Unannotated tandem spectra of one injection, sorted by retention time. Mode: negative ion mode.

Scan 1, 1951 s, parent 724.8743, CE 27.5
major: [91.9739, 107.0341, 112.9876, 248.9618]
moderate: [91.9790, 94.1104, 189.0044, 242.2326, 360.7402]

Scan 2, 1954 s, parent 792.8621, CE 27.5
major: [91.9768, 112.9874, 248.9610, 636.7801]
moderate: [172.9370, 187.8725, 219.8733, 468.4689, 501.5210, 772.9656]

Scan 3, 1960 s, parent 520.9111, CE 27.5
major: [91.9719, 91.9774, 112.9871]
moderate: [58.9524, 232.0597, 417.9987]

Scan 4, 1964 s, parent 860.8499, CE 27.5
major: [91.9746, 248.9604, 316.9477]
moderate: [112.9871, 202.0446, 363.4305, 448.3213, 655.3456]

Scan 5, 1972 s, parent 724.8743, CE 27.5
major: [91.9771, 112.9878, 136.8489, 218.8529, 248.9613, 256.9387, 507.8430, 576.8513, 578.8990, 693.5884]

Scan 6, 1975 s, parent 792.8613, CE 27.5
major: [91.9716, 91.9779, 112.9872, 248.9611]
moderate: [120.0382, 137.1592, 560.5497]

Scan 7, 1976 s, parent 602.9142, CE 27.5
major: [79.9772, 91.9733, 91.9786, 112.9867, 157.0718, 290.0101, 424.1701, 460.0332, 499.8486, 530.0238]

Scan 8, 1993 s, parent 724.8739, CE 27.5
major: [91.9747, 112.9871, 248.9618]
moderate: [63.9893, 84.0824, 156.1219, 316.2335, 333.3676, 384.8159, 515.4999]

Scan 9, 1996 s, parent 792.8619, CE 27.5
major: [56.0511, 91.9723, 91.9782, 112.9875, 197.2030, 248.9612, 295.0714, 425.1609, 443.4800]

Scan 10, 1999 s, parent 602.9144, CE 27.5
major: [50.8971, 91.9728, 91.9778, 112.9876, 120.0068, 253.2062]

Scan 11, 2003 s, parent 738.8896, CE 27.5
major: [64.9883, 91.9732, 91.9790, 96.9768, 204.1344, 566.9689]

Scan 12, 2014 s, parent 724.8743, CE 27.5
major: [91.9746, 112.9876, 115.9559, 248.9615, 514.0748]

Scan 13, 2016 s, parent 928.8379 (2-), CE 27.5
major: [248.9606, 316.9471, 384.9369]
moderate: [308.6217, 472.7857, 790.0087, 1183.5013, 1514.6298, 1529.7727, 1816.9969]

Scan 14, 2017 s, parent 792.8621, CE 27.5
major: [91.9725, 91.9787, 92.9303, 112.9873, 248.9614, 258.8574, 313.3358, 589.6002]

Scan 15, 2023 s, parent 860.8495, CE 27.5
major: [91.9754, 112.9870, 248.9612]
moderate: [515.7911, 560.3407, 809.6133, 832.5477]

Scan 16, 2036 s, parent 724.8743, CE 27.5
major: [91.9751, 112.9874, 248.9604]
moderate: [100.0374, 456.2664, 607.2902, 681.5822]

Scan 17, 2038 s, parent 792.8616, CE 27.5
major: [91.9718, 91.9768, 112.9877, 248.9621, 707.5800]
moderate: [204.0209, 213.9885]

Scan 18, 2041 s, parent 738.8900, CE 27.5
major: [91.9734, 91.9786, 112.9870, 272.1972, 429.3035]

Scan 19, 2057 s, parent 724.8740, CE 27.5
major: [91.9744, 104.8527, 199.1421, 241.2433, 333.9766, 412.1045, 629.7152]
moderate: [50.9125]

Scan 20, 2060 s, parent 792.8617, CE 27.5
major: [91.9730, 91.9792, 92.0580, 112.9873, 178.2085, 180.9749, 220.0355, 248.9601]
moderate: [347.3616]

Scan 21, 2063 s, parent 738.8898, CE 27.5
major: [91.9769, 381.0892]
moderate: [112.9870, 282.2838, 633.2449]

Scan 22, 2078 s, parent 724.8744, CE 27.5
major: [91.9771, 99.8796, 112.9876, 248.9613, 252.2836, 374.2812, 488.3023]
moderate: [59.9717, 187.0704, 251.9339]

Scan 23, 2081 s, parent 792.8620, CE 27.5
major: [91.9753, 112.9874, 223.9003, 248.9595, 303.0154, 324.0093, 417.4069, 422.4496, 521.2776]
moderate: [186.7914]

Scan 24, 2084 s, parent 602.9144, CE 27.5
major: [78.9831, 91.9735, 95.9743, 106.9235, 112.9872, 155.0749, 180.1703, 223.1429, 244.1978]
moderate: [78.0294]

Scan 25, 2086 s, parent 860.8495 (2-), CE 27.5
major: [248.9610, 316.9474]
moderate: [128.9651, 132.7329, 152.2397, 164.0526, 180.9738, 217.2423, 320.8747, 876.7173]

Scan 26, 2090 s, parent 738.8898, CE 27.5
major: [91.9744]
moderate: [73.9729, 115.9484, 163.8990, 168.0771, 454.4895]

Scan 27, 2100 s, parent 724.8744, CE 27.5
major: [91.9731, 91.9791, 112.9875, 248.9611, 264.9579, 301.1051, 315.0472, 350.3504, 364.1584, 458.4534]

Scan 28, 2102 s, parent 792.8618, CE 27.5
major: [91.9767, 112.9872, 248.9600]
moderate: [66.9713, 204.1514]

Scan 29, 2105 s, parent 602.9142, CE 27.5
major: [91.9768, 112.9871, 154.6045]
moderate: [56.6306, 59.4391, 90.4994, 91.9715]

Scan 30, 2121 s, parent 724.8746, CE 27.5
major: [91.9734, 112.9874, 161.9472, 239.9945, 248.9617, 389.0524, 595.0847]

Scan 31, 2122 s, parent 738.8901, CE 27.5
major: [91.9740, 354.1443, 547.0280, 677.0790]
moderate: [61.9749, 296.2984, 474.9399, 609.7667]

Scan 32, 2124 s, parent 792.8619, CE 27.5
major: [91.9757, 112.9871, 180.9749, 248.9602]
moderate: [124.1639, 124.8449, 202.8226]

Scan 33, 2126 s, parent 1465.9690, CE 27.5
major: [248.4135, 317.3830, 692.1160, 882.2316]

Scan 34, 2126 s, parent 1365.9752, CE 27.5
major: [96.9178, 97.8857, 106.9555, 158.1599, 173.9190, 203.8475, 319.1580, 346.7379, 719.2955, 1154.6152]

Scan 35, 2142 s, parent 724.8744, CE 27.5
major: [91.9727, 133.1176, 180.9749, 216.9341, 521.2139, 544.2271, 605.0977]

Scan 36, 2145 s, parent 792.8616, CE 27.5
major: [91.9732, 91.9790, 112.9872, 186.7759, 248.9602]
moderate: [57.0645, 154.1178, 167.1137]

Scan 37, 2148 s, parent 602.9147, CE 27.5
major: [78.0193, 91.9716, 91.9766, 112.9868, 114.8904, 118.1429, 265.1483]

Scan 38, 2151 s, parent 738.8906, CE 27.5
major: [91.9749, 112.9877, 272.1998]
moderate: [138.1126, 239.8558, 283.0045, 342.2826, 653.8367]

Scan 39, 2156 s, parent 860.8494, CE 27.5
major: [91.9735, 112.9873, 197.1777, 248.9615, 477.5225, 535.9636, 702.3123]
moderate: [180.8958, 529.0666, 531.4596]

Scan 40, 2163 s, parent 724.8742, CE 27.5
major: [91.9737, 91.9790, 112.9873, 220.2631, 248.9609, 376.9894, 389.4534]
moderate: [219.9431]

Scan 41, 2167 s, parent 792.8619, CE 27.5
major: [91.9769, 248.9615]
moderate: [56.0492, 112.9567, 112.9869, 631.7687]

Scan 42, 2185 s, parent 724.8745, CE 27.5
major: [91.9752, 112.9875, 248.9594]
moderate: [442.8148, 552.1017, 555.5605]

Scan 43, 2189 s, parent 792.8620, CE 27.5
major: [91.9764, 112.9869, 248.9609, 500.9677]
moderate: [159.0890, 181.1452, 447.1175]

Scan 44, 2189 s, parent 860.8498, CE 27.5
major: [91.9772, 112.9872, 248.9608]
moderate: [84.9576, 178.2043, 180.9737, 207.7880, 239.2904, 263.8001, 316.9478]

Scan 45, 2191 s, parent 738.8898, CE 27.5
major: [66.0568, 91.9719, 91.9772, 523.3130, 636.8593]

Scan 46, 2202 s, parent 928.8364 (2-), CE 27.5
major: [248.9609, 316.9471, 384.9362]
moderate: [180.9746, 241.5509, 360.9413, 452.9216, 483.5458, 554.0333, 578.4554]

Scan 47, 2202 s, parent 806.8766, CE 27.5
major: [91.9739, 112.9876, 248.9623]
moderate: [96.0617, 151.1976, 176.2189, 236.8057, 262.9763, 281.2388, 439.8361]

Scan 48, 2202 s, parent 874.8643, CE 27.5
major: [91.9715, 91.9778, 112.9873, 180.9743, 248.9601]
moderate: [68.0179, 88.0972, 98.9382, 316.9479, 560.3891]

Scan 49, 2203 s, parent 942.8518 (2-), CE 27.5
major: [248.9606, 316.9475, 330.9634]
moderate: [180.9738, 262.9771, 276.7962, 384.9380, 624.7337, 721.5367, 1368.4811]

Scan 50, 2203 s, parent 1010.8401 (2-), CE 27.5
major: [248.9606, 316.9478, 330.9643, 384.9335]
moderate: [180.9746, 262.9763, 398.9532, 452.9225, 466.9390, 520.9111]

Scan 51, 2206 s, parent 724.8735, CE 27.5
major: [91.9723, 91.9779, 112.9874, 248.9608]
moderate: [65.9658, 180.9754, 220.0285, 316.9471, 516.8635]

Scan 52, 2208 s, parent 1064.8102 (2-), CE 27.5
major: [231.2887, 248.9601, 316.9478, 384.9359, 452.9246, 458.4823, 520.9127, 945.7245]
moderate: [230.5721, 234.4036]

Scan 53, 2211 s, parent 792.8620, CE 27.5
major: [86.9277, 91.9724, 91.9784, 112.9871, 180.9743, 248.9605]

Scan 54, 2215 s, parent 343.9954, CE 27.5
major: [91.9750, 256.0162, 300.0048, 343.9956]
moderate: [128.0959, 237.9189]

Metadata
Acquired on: Thermo Q Exactive Orbitrap
Sample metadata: run type: pooled QC; chromatography: Reversed phase; Thermo Acclaim C30 (150 x 2.1mm,3um); material: Blood (plasma)
Dataset: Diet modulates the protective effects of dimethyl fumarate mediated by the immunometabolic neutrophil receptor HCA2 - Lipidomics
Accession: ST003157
